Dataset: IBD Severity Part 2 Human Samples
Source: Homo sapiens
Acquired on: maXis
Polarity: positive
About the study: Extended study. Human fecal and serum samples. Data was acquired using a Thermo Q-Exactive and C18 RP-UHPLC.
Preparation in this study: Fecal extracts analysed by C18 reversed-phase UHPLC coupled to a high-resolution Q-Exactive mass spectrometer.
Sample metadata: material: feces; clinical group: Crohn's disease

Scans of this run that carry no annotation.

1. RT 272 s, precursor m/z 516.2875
116.0697 82
148.0737 72
168.1102 69
180.1030 107
188.9227 58
225.0695 61
238.0544 63
327.1739 73
341.0845 61
368.3372 82
396.3268 999
397.3315 412
398.3207 79
410.2265 58

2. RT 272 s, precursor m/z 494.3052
180.0985 49
181.1037 25
396.3271 441
397.3278 134
414.3380 999
415.3420 321
416.3402 26

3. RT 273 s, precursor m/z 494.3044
180.1054 59
396.3267 604
397.3296 106
398.3368 37
414.3367 999
415.3397 347
416.3469 82

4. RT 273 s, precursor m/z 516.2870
110.0680 31
126.0921 32
133.0821 42
159.1168 44
180.1015 132
289.0584 39
327.1315 40
396.3258 999
397.3273 217
398.3326 42
417.1689 31
418.3080 66
437.3251 38
514.3051 41

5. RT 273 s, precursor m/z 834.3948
106.0646 39
180.1020 999
181.1071 76
305.1855 343
306.1862 64
530.1955 420
531.1978 170
534.2762 65
831.4061 45

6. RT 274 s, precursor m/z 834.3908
180.1027 999
181.1058 104
305.1850 239
306.1887 39
530.1988 234
531.2092 51

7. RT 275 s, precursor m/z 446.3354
128.0721 204
161.1322 75
169.0597 44
180.1021 93
181.0795 53
324.0856 46
325.1633 73
334.8901 51
359.1533 49
377.1578 115
423.1784 68
428.3168 165
430.3332 999
431.3347 195

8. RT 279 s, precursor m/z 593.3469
102.0679 33
180.1013 49
299.1766 394
300.1829 999
301.1856 231
343.1675 56
345.1819 77
346.1883 38
425.2664 263
426.2716 107
468.2531 135
469.2487 66
470.2665 239
471.2738 67

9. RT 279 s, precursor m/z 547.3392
180.1022 131
271.1487 109
272.1528 360
273.1561 72
283.1422 54
297.1588 399
298.1681 999
299.1715 191
374.9821 46
420.2354 108
422.2425 638
423.2469 250
424.2540 58
545.3128 226

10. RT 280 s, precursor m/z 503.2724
123.0423 158
126.0939 189
150.0909 161
166.0897 374
168.1035 304
180.1021 999
181.1033 152
210.1142 258
322.1064 156
345.1432 162
485.2592 190
501.2488 175
501.3065 150
501.3433 164

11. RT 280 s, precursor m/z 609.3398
73.0274 49
102.0696 49
124.0769 60
133.0840 49
144.0774 84
180.1021 999
181.1038 93
301.1558 195
303.1683 292
304.1714 66
305.1853 85
317.1444 224
347.1620 50
466.2367 53

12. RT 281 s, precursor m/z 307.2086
83.0855 95
105.0714 30
107.0723 30
108.0805 57
109.0884 53
110.0949 39
122.0962 999
123.1007 105
126.0934 31
136.1122 37
164.1074 131
182.1172 397
183.1217 57
247.1815 44

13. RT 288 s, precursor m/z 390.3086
107.0853 380
109.1005 414
121.1033 405
133.1014 405
135.0809 452
145.1011 579
147.1191 428
159.1166 452
173.1318 413
227.1431 725
245.1562 395
309.2604 600
337.2532 636
355.2631 999

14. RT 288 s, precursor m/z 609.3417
89.0602 165
102.0688 55
133.0866 143
164.0730 56
166.0900 63
177.1115 71
180.1021 999
181.1057 158
182.0808 74
287.1395 60
303.1683 383
304.1730 93
484.2508 165
561.1663 59

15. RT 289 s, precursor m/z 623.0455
89.0602 74
133.0852 86
331.9518 70
351.9618 70
393.9688 192
395.9650 62
413.9782 121
415.9723 114
455.9873 182
475.9959 190
477.9905 345
540.0056 999
541.0058 102
558.0156 218

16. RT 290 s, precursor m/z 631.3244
89.0602 130
124.0813 118
126.0914 92
133.0857 291
146.0933 81
166.0910 114
177.1129 146
202.0837 254
327.1726 100
329.1458 496
331.1616 999
332.1639 115
486.2594 98
504.1795 100

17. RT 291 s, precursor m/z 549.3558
133.0853 24
299.1760 422
300.1832 999
301.1864 231
302.1887 24
424.2598 166
425.2668 192
426.2716 95
427.2784 22

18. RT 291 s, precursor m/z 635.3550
80.0534 129
113.0952 74
144.0773 99
180.1006 135
202.0862 243
204.0623 249
207.0523 88
327.1734 203
329.1452 413
331.1625 999
332.1675 180
333.1722 132
344.1670 74
419.5070 80

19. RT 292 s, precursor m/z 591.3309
73.0285 25
89.0601 57
102.0677 26
133.0853 42
299.1393 334
300.1430 59
406.2122 24
464.2174 26
466.2333 999
467.2375 305
468.2387 50

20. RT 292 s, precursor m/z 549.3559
87.0480 30
89.0601 64
133.0861 84
144.0786 37
233.0698 71
251.0763 32
299.1767 584
300.1835 999
301.1863 353
302.1953 131
424.2608 175
425.2656 231
426.2761 447
427.2766 136

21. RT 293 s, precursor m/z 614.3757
73.0295 152
80.0542 155
89.0599 521
102.0681 257
124.0805 338
133.0855 999
144.0768 202
146.0946 226
155.0990 200
166.0892 175
177.1120 620
180.1025 234
188.1028 180
221.1366 210

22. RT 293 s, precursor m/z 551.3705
73.0281 30
89.0598 46
124.0806 25
126.0918 26
133.0858 51
166.0867 39
177.1119 46
300.1822 63
301.1909 633
302.1945 112
303.1706 25
426.2759 999
427.2771 347
428.2806 48

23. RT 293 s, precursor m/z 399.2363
83.0846 29
107.0488 342
108.0799 307
126.0913 66
150.0907 168
166.0854 56
168.1017 999
169.1042 80
180.0992 42
214.1220 51
233.1652 51
274.1435 155
275.1720 86
293.1945 47

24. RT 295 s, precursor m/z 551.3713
89.0599 64
126.0911 45
133.0881 45
136.1114 29
180.1013 46
300.1836 82
301.1920 559
302.1948 172
426.2755 999
427.2780 375
428.2809 45

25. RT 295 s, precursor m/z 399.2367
83.0857 81
107.0493 523
108.0539 58
108.0802 397
109.0840 49
126.0915 69
150.0920 189
166.0883 41
168.1014 999
169.1043 120
180.1008 61
214.1196 45
233.1663 96
274.1454 131

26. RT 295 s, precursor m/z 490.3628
161.1313 88
164.1046 86
255.2118 171
273.2204 336
274.2188 94
346.1497 88
362.1812 81
383.2924 157
412.3162 86
430.3314 999
431.3316 147
432.3440 84
465.2465 81
487.2686 143

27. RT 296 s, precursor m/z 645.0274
102.0682 329
133.0867 839
155.1033 300
166.0903 284
177.1136 999
180.1067 275
210.1120 268
221.1404 249
331.1705 259
432.2169 370
448.8419 335
518.2484 339
524.2068 319
643.3250 364

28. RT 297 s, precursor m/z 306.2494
67.0561 46
80.0499 999
81.0543 74
83.0878 72
95.0858 63
119.0252 51
120.0784 60
149.1349 45
164.0691 53
170.1359 46
180.1004 206
189.9379 58
241.1889 49

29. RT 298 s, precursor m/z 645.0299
87.0458 554
89.0601 808
115.0761 404
133.0889 404
166.0894 548
180.1015 753
293.1890 445
335.1665 438
453.0324 418
486.2624 999
500.2001 404
550.1265 431
614.3404 411
643.3246 486

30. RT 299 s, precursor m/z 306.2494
67.0554 73
69.0703 102
80.0493 999
81.0543 53
83.0518 35
83.0871 86
84.9615 42
105.0709 51
109.1026 34
120.0803 38
121.0994 31
136.1113 34
180.1026 57

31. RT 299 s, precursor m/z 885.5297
134.0942 300
468.2488 557
581.3438 610
590.3167 342
591.3181 867
593.3242 999
708.3829 331
760.4217 547
883.4946 752

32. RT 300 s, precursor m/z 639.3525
168.0654 52
180.1023 999
181.1051 84
305.1854 80
347.1605 523
348.1637 133
349.1642 23
470.2635 84
471.2686 25

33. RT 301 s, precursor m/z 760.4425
86.0958 58
315.1708 65
343.1680 999
344.1680 169
445.1853 45
468.2513 592
469.2581 143
635.3320 46
721.2404 46
758.4208 52

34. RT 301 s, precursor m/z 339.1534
108.0489 72
126.0916 111
138.0897 98
168.0798 55
168.1014 121
180.1020 999
190.0220 83
206.0511 67
208.0272 218
226.0385 85
227.0475 59
242.0684 71
244.0514 60
252.2430 62

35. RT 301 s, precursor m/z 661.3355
148.0714 57
150.0938 85
166.0840 72
180.1006 145
202.0836 258
315.1659 540
316.1672 80
327.1681 270
328.1694 72
357.1402 999
358.1447 159
369.1416 334
370.1420 54
492.2433 66

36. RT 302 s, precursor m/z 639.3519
126.0926 22
168.0635 59
180.1025 999
181.1054 122
305.1874 52
347.1595 495
348.1641 108
349.1620 22
470.2660 102
471.2686 25

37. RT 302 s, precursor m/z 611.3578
150.0912 278
166.0861 385
167.0879 101
168.1018 638
169.1057 148
180.1051 230
233.1609 61
254.1334 84
275.1739 285
291.1723 109
293.1859 999
294.1876 144
301.1576 103
319.1570 58

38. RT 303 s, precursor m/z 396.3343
98.0978 999
119.0912 351
125.0602 412
131.0858 478
152.1461 351
157.1011 381
159.1168 702
162.1279 503
164.1469 430
213.1622 418
334.1136 345
371.0717 357

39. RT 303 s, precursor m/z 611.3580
126.0913 89
150.0907 413
166.0844 125
168.1021 999
169.1074 213
180.1038 272
233.1624 65
273.1588 59
275.1764 369
287.1372 93
293.1850 977
294.1851 172
301.1563 76
305.1503 59

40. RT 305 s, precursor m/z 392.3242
81.0712 352
95.0863 381
107.0857 290
109.1006 490
121.1015 338
133.1012 416
135.1163 404
147.1162 291
149.1329 437
161.1327 519
215.1794 299
247.1700 376
357.2794 999
374.3054 294

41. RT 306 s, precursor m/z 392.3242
95.0855 373
107.0863 562
109.1009 507
119.0855 497
121.1011 531
133.1018 502
135.1164 440
147.1171 673
149.1325 444
161.1322 545
201.1647 411
215.1797 537
247.1685 429
357.2785 999

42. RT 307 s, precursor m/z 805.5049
148.1111 153
180.1033 666
181.1042 63
192.1000 103
209.1285 393
305.1847 739
306.1935 270
388.2268 95
501.3049 369
502.3095 100
512.2762 65
513.3072 999
514.3068 401
515.3168 97

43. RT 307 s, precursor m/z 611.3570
150.0916 118
168.0984 122
180.1004 999
181.1040 221
287.1394 376
288.1472 99
293.1860 140
301.1541 660
302.1602 195
303.1713 65
305.1487 224
452.1795 63
470.2696 94
502.1255 64

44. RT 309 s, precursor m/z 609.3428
136.1124 84
162.9196 66
180.1017 597
287.1376 130
301.1545 999
302.1571 160
305.1506 256
306.1597 81
317.1505 58
347.1586 74
484.2477 261
485.2541 55
486.2733 71
565.2003 56

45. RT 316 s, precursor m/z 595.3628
180.1019 838
182.1083 72
301.1553 999
302.1596 340
303.1664 127
305.1854 125
345.1867 233
355.1726 75
431.2422 63
467.2365 62
468.2506 65
470.2641 444
471.2684 71
511.2031 132

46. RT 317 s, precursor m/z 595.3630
168.1016 55
180.1017 284
181.1015 41
182.1022 46
301.1548 999
302.1595 170
303.1700 171
344.1685 126
345.1773 68
435.1992 59
470.2672 384
471.2576 52
493.1989 50
494.1961 43

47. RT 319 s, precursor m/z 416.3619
121.1001 199
133.1045 341
145.0995 332
147.1164 188
159.1187 222
161.1326 999
162.1353 301
185.1308 239
230.1142 169
255.2132 341
256.2161 230
273.2240 234
398.3430 995
399.3497 369

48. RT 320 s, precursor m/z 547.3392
255.1502 364
256.1518 47
271.1427 21
362.2233 39
422.2442 999
423.2474 296
424.2494 40

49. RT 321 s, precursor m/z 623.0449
192.1014 57
311.9476 49
331.9544 60
351.9603 73
393.9699 128
413.9780 102
415.9729 129
455.9867 153
457.9798 51
475.9933 239
477.9898 340
540.0062 999
541.0129 95
558.0161 327

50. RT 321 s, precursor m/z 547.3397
255.1493 348
256.1526 57
303.1721 25
362.2189 32
404.2314 22
422.2441 999
423.2490 368
424.2473 71

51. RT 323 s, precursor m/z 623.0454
290.9333 52
331.9533 101
351.9598 88
353.9582 51
393.9698 152
413.9746 131
415.9740 114
455.9903 229
457.9823 67
475.9987 147
477.9879 466
540.0073 999
541.0114 154
558.0203 271

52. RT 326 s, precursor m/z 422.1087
136.9211 46
162.9218 47
180.1114 48
204.0636 51
256.0527 46
258.0321 441
259.0334 105
260.0324 62
273.2228 45
286.0248 999
287.0241 51
288.0217 180
318.0511 66
320.0440 43

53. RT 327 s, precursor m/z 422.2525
93.0697 49
125.9902 51
130.0652 999
131.0716 57
168.1019 432
169.1000 65
180.1022 113
258.0307 66
260.0344 92
286.0272 152
288.0298 73
293.1843 48
355.2575 89
369.0980 46

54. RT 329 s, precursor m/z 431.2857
235.1457 266
297.1417 228
351.0154 243
429.2611 999

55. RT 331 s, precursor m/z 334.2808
80.0499 999
107.0802 57

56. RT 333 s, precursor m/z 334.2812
80.0492 999
81.0521 90
83.0854 33
97.0646 42
97.0987 39
128.9530 34
145.0199 36
244.9630 38
267.8813 34
276.8882 52
298.9544 40
331.2195 34

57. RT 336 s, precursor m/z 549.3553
132.0791 45
134.0955 148
135.1026 53
180.1017 999
181.1059 92
245.1657 65
255.1460 63
257.1656 525
258.1668 137
299.1712 45
305.1856 128
484.8193 40
546.3428 50
547.3536 39

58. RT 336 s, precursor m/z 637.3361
180.1031 134
181.1036 59
315.1740 45
345.1444 999
346.1481 284
347.1516 49
410.8697 32

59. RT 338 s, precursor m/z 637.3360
180.1033 171
345.1439 999
346.1448 281
347.1378 58
482.9472 54
484.1802 45
635.4243 53

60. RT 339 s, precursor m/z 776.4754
157.0844 95
180.1013 533
181.1047 113
305.1910 97
306.1884 55
359.1926 79
360.1990 76
484.2792 999
485.2822 407
486.2997 34
